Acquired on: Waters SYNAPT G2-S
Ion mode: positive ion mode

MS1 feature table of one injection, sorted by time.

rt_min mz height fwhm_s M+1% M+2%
7.15 210.158 5.9e2 45 - -
7.15 234.185 5.7e2 28 - -
7.15 799.609 5.2e2 69 - -
7.15 437.207 5.1e2 20 - -
7.15 819.662 5.0e2 110 - -
7.15 800.627 4.8e2 28 - -
7.15 371.100 4.8e2 25 - -
7.15 242.284 4.8e2 35 - -
7.15 268.142 4.3e2 85 - -
7.15 312.217 4.3e2 20 - -
7.15 180.104 4.2e2 15 - -
7.15 181.134 4.2e2 40 - -
7.15 720.519 4.0e2 53 - -
7.15 812.595 3.7e2 42 - -
7.15 495.263 3.7e2 37 - -
7.15 281.101 3.6e2 60 - -
7.15 825.556 3.6e2 62 - -
7.15 207.149 3.5e2 98 - -
7.15 691.491 3.3e2 52 - -
7.15 571.270 3.2e2 134 - -
7.15 334.919 2.9e2 33 - -
7.21 291.083 6.9e2 77 - -
7.21 787.583 6.6e2 60 - -
7.21 747.547 4.6e2 64 - -
7.21 275.110 4.5e2 110 - -
7.21 315.178 4.5e2 110 - -
7.21 477.298 4.4e2 48 - -
7.21 556.439 4.4e2 89 - -
7.21 411.280 4.2e2 49 - -
7.21 198.159 4.0e2 80 - -
7.21 261.196 3.2e2 40 - -
7.27 338.968 4.8e2 57 - -
7.27 761.567 4.5e2 69 - -
7.27 175.145 4.3e2 24 - -
7.27 188.128 3.7e2 25 - -
7.27 128.118 3.5e2 28 - -
7.27 341.349 3.1e2 37 - -
7.35 603.524 3.6e2 44 - -
7.35 734.540 3.4e2 37 - -
7.41 775.586 3.5e2 37 - -
